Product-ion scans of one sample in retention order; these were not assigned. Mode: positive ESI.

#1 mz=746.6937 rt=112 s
122.9248 (610), 124.9988 (27), 190.9121 (260), 206.8862 (580), 258.9000 (141), 273.0690 (32), 274.8736 (999), 290.8477 (396), 342.8576 (32), 358.8361 (33), 410.8459 (35), 426.8235 (38), 504.9008 (34)

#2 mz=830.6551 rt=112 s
60.0494 (59), 82.9247 (59), 105.8705 (54), 122.9248 (549), 190.9124 (148), 191.9710 (65), 206.8861 (592), 241.9610 (56), 258.8994 (132), 274.8739 (999), 290.8476 (534), 314.7545 (59), 358.8340 (105), 426.8212 (198), 583.1503 (64), 687.1053 (68), 746.4041 (65)

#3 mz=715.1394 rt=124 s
219.0175 (126), 223.0282 (85), 237.0287 (95), 241.0385 (154), 267.0174 (89), 285.0291 (134), 307.0500 (80), 309.0644 (79), 327.0694 (45), 343.0329 (99), 343.0711 (45), 349.0565 (41), 353.0529 (51), 367.0706 (407), 381.0507 (41), 385.0806 (145), 391.0357 (82), 393.0507 (135), 411.0601 (919), 429.0707 (999), 553.0872 (410), 670.3986 (42)

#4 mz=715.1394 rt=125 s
201.0075 (44), 219.0175 (103), 223.0273 (55), 237.0280 (83), 241.0383 (131), 267.0182 (79), 285.0285 (79), 307.0484 (47), 309.0283 (56), 309.0620 (52), 343.0354 (57), 343.0721 (47), 347.0450 (43), 349.0599 (74), 367.0702 (431), 385.0794 (88), 391.0346 (37), 393.0490 (111), 411.0596 (903), 429.0706 (999), 553.0854 (422), 715.1394 (48)

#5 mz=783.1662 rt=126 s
74.0768 (73), 82.9393 (70), 98.0880 (57), 102.9362 (57), 176.2124 (63), 219.0176 (139), 241.0376 (110), 265.0364 (84), 267.0179 (93), 285.0287 (155), 309.0652 (63), 349.0637 (77), 367.0705 (390), 393.0507 (117), 411.0599 (999), 429.0714 (694), 550.9853 (66), 608.3481 (78), 621.1118 (244), 670.3820 (86), 746.3985 (68), 746.5224 (65)

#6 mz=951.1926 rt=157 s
180.9837 (21), 217.0022 (37), 241.0024 (25), 259.0120 (24), 323.0078 (97), 341.0183 (143), 343.0338 (467), 361.0445 (128), 485.0607 (999), 647.1140 (20)

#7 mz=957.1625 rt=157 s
264.9824 (32), 318.9931 (25), 346.9876 (300), 348.0074 (31), 349.0035 (999), 471.0035 (36), 491.0293 (133)

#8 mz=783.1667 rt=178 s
91.9685 (58), 99.0939 (55), 186.9252 (69), 223.0282 (68), 241.0389 (132), 285.0293 (134), 367.0713 (408), 385.0807 (95), 393.0506 (201), 411.0603 (999), 429.0701 (809), 621.1121 (201), 626.2871 (74), 755.9328 (67)

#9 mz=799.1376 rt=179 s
109.1279 (27), 234.9896 (53), 253.7280 (29), 277.0003 (71), 281.0110 (52), 282.9903 (34), 317.0111 (51), 325.0019 (34), 367.0123 (60), 383.0420 (395), 385.0222 (105), 397.0190 (35), 409.0219 (406), 427.0328 (999), 475.0300 (93), 710.5187 (36)

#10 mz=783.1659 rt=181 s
85.0290 (30), 201.0073 (30), 219.0177 (141), 223.0277 (57), 237.0274 (81), 241.0382 (187), 259.0491 (28), 267.0188 (103), 285.0294 (182), 307.0494 (55), 309.0291 (37), 309.0651 (59), 337.0587 (28), 349.0609 (82), 353.0549 (31), 367.0699 (474), 385.0811 (118), 393.0481 (126), 411.0601 (994), 429.0705 (999), 621.1135 (260), 783.1679 (65)

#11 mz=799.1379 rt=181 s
234.9894 (60), 238.9986 (28), 257.0107 (26), 277.0013 (41), 281.0128 (35), 281.0969 (24), 282.9905 (28), 305.0129 (34), 317.0109 (62), 325.0002 (30), 367.0114 (42), 383.0423 (364), 385.0219 (83), 409.0220 (372), 427.0327 (999), 475.0326 (136), 493.0395 (26), 747.5460 (35)

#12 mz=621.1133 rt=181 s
201.0077 (63), 219.0181 (214), 223.0267 (99), 237.0273 (235), 241.0387 (490), 259.0477 (83), 267.0175 (224), 270.8437 (48), 285.0281 (346), 307.0504 (99), 309.0645 (105), 317.2904 (51), 325.0577 (49), 333.3860 (86), 343.0692 (89), 349.0596 (61), 353.0543 (66), 367.0699 (638), 385.0810 (120), 393.0486 (163), 411.0602 (989), 429.0712 (999)

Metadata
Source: Juniperus horizontalis
Acquired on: Orbitrap Fusion
Sample: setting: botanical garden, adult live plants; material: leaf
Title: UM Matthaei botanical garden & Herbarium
